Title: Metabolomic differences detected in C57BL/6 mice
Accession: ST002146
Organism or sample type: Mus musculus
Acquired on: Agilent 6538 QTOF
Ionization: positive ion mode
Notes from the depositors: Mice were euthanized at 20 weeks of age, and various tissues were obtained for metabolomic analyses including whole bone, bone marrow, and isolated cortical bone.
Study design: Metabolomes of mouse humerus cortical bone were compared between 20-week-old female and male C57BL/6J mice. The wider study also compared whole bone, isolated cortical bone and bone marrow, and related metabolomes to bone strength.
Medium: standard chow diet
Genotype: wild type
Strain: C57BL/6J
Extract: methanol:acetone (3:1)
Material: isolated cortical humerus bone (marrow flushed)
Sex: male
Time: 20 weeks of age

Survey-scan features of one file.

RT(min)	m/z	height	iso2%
5.09	176.035	5.1e4	-
5.09	332.198	4.8e4	-
5.09	678.330	4.2e4	6
5.09	809.393	4.0e4	-
5.09	438.173	3.5e4	-
5.09	115.048	3.2e4	-
5.09	547.263	2.8e4	-
5.09	525.277	2.4e4	-
5.09	264.143	1.9e4	-
5.09	700.307	1.5e4	-
5.11	132.075	4.6e6	-
5.11	120.078	5.9e5	-
5.11	103.053	1.1e5	-
5.11	307.108	5.0e4	-
5.11	166.083	3.6e4	-
5.11	288.174	1.8e4	-
5.11	131.046	1.7e4	-
5.11	348.169	1.5e4	-
5.14	266.193	4.0e4	-
5.14	849.434	3.7e4	20
5.14	107.045	2.9e4	-
5.14	444.199	1.5e4	-
5.16	165.050	7.2e4	-
5.16	203.135	6.9e4	-
5.16	208.112	6.5e4	-
5.16	119.048	4.3e4	-
5.16	118.082	3.1e4	-
5.16	182.075	2.7e4	-
5.16	147.041	2.6e4	-
5.16	833.464	1.8e4	-
5.18	176.159	1.9e5	-
5.18	310.218	7.0e4	-
5.18	241.152	5.8e4	-
5.18	354.244	5.5e4	-
5.18	376.187	4.6e4	-
5.18	338.209	1.3e4	-
5.20	172.130	1.2e5	-
5.20	148.038	9.9e4	-
5.20	398.270	2.9e4	-
5.20	356.223	2.0e4	-
5.20	204.093	1.8e4	-
5.20	233.146	1.6e4	-
5.20	129.098	1.6e4	-
5.23	102.053	8.6e4	-
5.23	192.020	2.9e4	-
5.23	214.003	1.9e4	-
5.23	143.078	1.7e4	-
5.23	229.976	1.4e4	-
5.25	100.109	1.3e5	-
5.25	365.293	1.1e5	-
5.25	230.155	7.0e4	-
5.25	288.068	5.1e4	6
5.25	317.153	2.5e4	-
5.25	174.143	2.4e4	-
5.25	142.082	2.2e4	-
5.25	836.529	2.1e4	-
5.25	485.351	2.1e4	-
5.25	192.155	1.9e4	-
5.25	442.295	1.9e4	-
5.25	188.069	1.7e4	-
5.25	270.060	1.5e4	-
5.25	210.154	1.5e4	-
5.25	347.287	1.4e4	-
5.27	229.149	5.6e5	-
5.27	220.090	2.4e4	-
5.27	310.052	1.7e4	-
5.30	288.197	2.3e4	-
5.30	126.019	2.0e4	-
5.30	274.185	1.5e4	-
5.32	357.209	1.7e5	4
5.32	144.045	2.9e4	-
5.32	348.007	1.4e4	-
5.34	123.088	1.6e5	-
5.36	458.228	2.3e4	-
5.39	450.237	6.1e4	-
5.39	877.485	2.7e4	15
5.41	116.069	3.1e5	-
5.41	138.097	8.1e4	-
5.41	296.044	2.8e4	44
5.41	590.285	1.7e4	-
5.41	343.287	1.4e4	-
5.43	160.031	1.4e4	-
5.45	397.250	1.5e4	-
5.48	133.928	1.9e4	-
5.48	207.010	1.8e4	-
5.50	194.112	1.4e4	-
5.52	191.038	4.4e4	-
5.59	130.048	1.2e5	-
5.59	297.176	1.7e4	-
5.59	464.308	1.4e4	-
5.61	158.114	9.7e4	-
5.61	438.289	3.6e4	-
5.64	921.510	2.0e4	16
5.66	526.282	2.8e5	-
5.66	144.099	1.9e5	1
5.66	472.247	4.9e4	-
5.66	283.160	3.9e4	-
5.66	166.079	2.1e4	-
5.68	502.284	5.6e4	25
5.70	480.300	3.4e4	-
